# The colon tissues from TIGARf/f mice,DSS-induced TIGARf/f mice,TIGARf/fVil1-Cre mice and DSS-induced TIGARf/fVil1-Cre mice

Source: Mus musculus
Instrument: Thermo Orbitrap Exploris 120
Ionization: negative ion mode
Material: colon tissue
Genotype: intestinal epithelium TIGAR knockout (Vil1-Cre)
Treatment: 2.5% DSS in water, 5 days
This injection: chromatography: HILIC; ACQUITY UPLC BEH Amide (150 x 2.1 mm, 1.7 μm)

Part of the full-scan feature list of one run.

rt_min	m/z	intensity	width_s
7.33	85.0043	6.4e5	3
7.33	331.0450	3.2e5	3
7.33	566.0357	2.9e5	4
7.33	522.0685	2.6e5	3
7.33	73.0295	2.6e5	14
7.33	560.0269	2.1e5	3
7.33	71.0139	1.7e5	16
7.34	165.9603	3.4e5	3
7.34	117.0193	2.7e5	3
7.34	697.1145	2.7e5	3
7.34	202.0788	1.4e6	3
7.34	713.0873	3.3e5	4
7.34	93.0207	2.3e5	10
7.34	729.0598	1.6e5	3
7.34	354.0397	1.5e5	3
7.35	243.0622	3.7e5	2
7.35	203.0870	3.2e5	2
7.35	735.0696	3.1e5	4
7.35	112.9857	3.4e5	7
7.35	444.0220	2.7e5	3
7.35	459.9960	2.0e5	3
7.36	146.9659	8.6e5	1
7.36	253.0054	3.3e5	4
7.36	112.0517	2.6e5	6
7.37	250.0309	5.2e5	5
7.37	266.0048	1.6e5	5
7.37	173.0568	1.8e5	3
7.38	85.0043	6.3e5	3
7.39	241.0119	3.9e5	2
7.40	116.9286	3.3e5	5
7.41	355.0406	3.3e5	2
7.41	358.0151	2.5e5	2
7.41	442.0728	1.7e5	2
7.41	464.0550	1.6e5	2
7.41	112.9857	3.1e5	2
7.44	143.9915	2.4e5	3
7.44	119.9470	1.6e5	3
7.46	301.0654	1.7e5	4
7.47	129.0194	5.0e5	5
7.47	173.0091	3.4e5	5
7.47	114.0197	2.3e5	2
7.47	112.0517	2.2e5	5
7.47	238.9897	1.8e5	10
7.47	111.0088	1.8e5	2
7.47	309.0316	4.4e5	6
7.47	85.0295	3.4e5	5
7.48	331.0136	5.0e5	7
7.48	154.0122	3.5e5	11
7.48	415.9911	1.7e5	8
7.48	346.9869	2.3e5	7
7.48	258.0732	1.8e5	5
7.48	376.0897	1.6e5	3
7.49	236.0152	4.8e5	12
7.49	71.0138	2.1e5	4
7.49	217.0079	1.4e6	8
7.50	116.9286	2.7e5	3
7.51	160.0615	8.5e5	3
7.53	93.0206	1.9e5	3
7.53	112.0517	2.2e5	5
7.53	71.0138	2.0e5	1
7.55	254.9912	2.0e5	2
7.56	89.0244	5.4e5	8
7.56	71.0139	1.9e5	1
7.56	225.0993	2.3e5	3
7.59	112.0517	2.2e5	7
7.59	71.0138	1.9e5	2
7.59	93.0207	1.8e5	3
7.60	428.0586	2.2e5	8
7.61	272.0888	3.9e5	3
7.61	307.1147	2.9e5	5
7.61	258.0385	2.7e5	3
7.62	71.0138	1.7e5	2
7.64	85.0043	6.7e5	3
7.64	408.0149	2.8e5	3
7.65	429.9966	1.6e5	3
7.66	78.9591	4.1e5	7
7.66	93.0207	1.8e5	4
7.67	377.1132	1.6e5	3
7.69	558.0644	1.9e5	3
7.71	112.0517	1.9e5	4
7.73	119.9470	1.6e5	10
7.74	143.9915	2.8e5	12
7.75	429.0579	2.8e5	2
7.77	96.9696	1.7e5	1
7.77	116.9286	4.3e5	19
7.78	732.0416	2.2e5	2
7.78	88.0404	3.5e5	4
7.78	650.0376	3.4e5	3
7.78	710.0594	3.2e5	3
7.78	713.0335	1.7e5	2
7.78	639.0474	1.6e5	2
7.79	302.5335	1.4e6	2
7.79	644.0313	5.6e5	3
7.79	111.0200	3.2e5	3
7.79	494.0469	2.6e5	2
7.79	96.9696	2.4e5	3
7.79	628.5571	1.7e5	2
7.79	563.0684	1.7e5	2
7.79	171.0064	9.9e5	11
7.79	323.0286	9.1e5	7
7.79	78.9590	6.1e5	3
7.79	73.5674	4.6e5	1
7.79	236.9879	3.5e5	2
7.79	112.0517	2.3e5	12
7.79	103.0037	2.2e5	7
7.79	970.6014	1.8e5	2
7.79	270.9317	1.7e5	1
7.79	645.0790	4.8e5	2
7.79	111.0088	2.0e5	3
7.80	115.0037	1.3e6	3
7.80	274.1045	4.0e5	2
7.80	361.0661	3.4e5	6
7.80	219.0510	3.4e5	3
7.80	112.9856	3.2e5	4
7.80	93.0207	2.1e5	9
7.80	760.0777	1.7e5	3
7.80	744.1051	6.6e5	3
7.80	89.0244	6.3e5	66
7.80	684.0837	5.7e5	3
7.80	119.0170	3.8e5	62
7.80	71.0139	2.9e5	3
7.80	562.0360	2.0e5	3
7.80	725.0982	1.8e5	3
7.81	747.0789	2.1e5	3
7.82	398.1233	2.1e5	3
7.85	78.9591	3.3e5	3
7.85	403.5552	1.6e5	12
7.86	347.0393	5.5e5	13
7.87	143.9915	2.7e5	5
7.89	621.0852	5.0e5	4
7.89	535.0372	4.7e5	3
7.90	101.0244	1.2e6	2
7.90	134.0177	1.7e5	4
7.90	115.0037	1.1e6	2
7.90	78.9590	5.3e5	1
7.90	219.0511	3.4e5	2
7.90	71.0139	2.7e5	4
7.91	236.9879	7.9e5	1
7.91	603.0747	4.0e5	4
7.91	569.1034	2.9e5	2
7.91	103.0037	2.6e5	4
7.91	235.9916	2.1e5	1
7.91	111.0088	2.0e5	3
7.91	547.1212	1.1e6	2
7.91	428.0262	6.3e5	2
7.91	116.9286	5.5e5	6
7.91	357.0059	3.8e5	2
7.91	135.0299	3.2e5	3
7.91	635.1217	2.6e5	3
7.91	290.9676	2.2e5	8
7.91	607.0496	1.9e5	2
7.91	733.0895	1.6e5	2
7.92	585.0672	3.9e5	2
7.92	420.9957	3.5e5	2
7.92	398.0159	2.1e5	2
7.92	711.1073	1.8e5	2
7.92	207.9921	1.7e5	2
7.92	196.9233	7.1e5	1
7.92	176.9337	4.0e5	2
7.92	156.9269	3.9e5	2
7.92	175.9370	3.2e5	2
7.92	97.9595	2.9e5	2
7.92	300.0490	2.6e5	12
7.92	254.9112	2.4e5	2
7.92	253.9144	2.2e5	2
7.92	268.9738	1.9e5	2
7.92	444.0225	1.7e5	2
7.92	128.0354	1.6e5	2
7.93	216.9094	1.2e6	2
7.93	196.8855	9.0e5	1
7.93	134.8947	7.9e5	5
7.93	270.9394	2.8e5	2
7.93	336.8589	2.7e5	2
7.93	136.8917	2.6e5	5
7.93	330.8922	1.9e5	1
7.93	238.8915	1.8e5	3
7.93	88.9880	7.6e5	2
7.93	196.8948	5.8e5	2
7.93	78.9591	5.8e5	2
7.93	288.9498	4.8e5	2
7.93	270.9316	4.7e5	2
7.93	195.9058	4.3e5	1
7.93	272.8832	4.0e5	2
7.93	330.9966	3.1e5	2
7.93	200.9451	2.7e5	5
7.93	260.8733	2.5e5	3
7.93	288.8879	2.2e5	2
7.93	238.9057	2.1e5	2
7.93	210.9105	2.0e5	2
7.93	158.9391	2.0e5	4
7.93	312.8557	1.9e5	2
7.93	94.9806	1.7e5	86
7.93	385.0010	1.7e5	2
7.94	115.0037	9.6e5	3
7.94	116.9286	7.8e5	2
7.94	236.9531	2.5e5	2
7.94	235.9916	2.2e5	1
7.94	314.9655	2.2e5	1
7.94	156.9598	1.9e5	4
7.94	279.0350	1.6e5	1
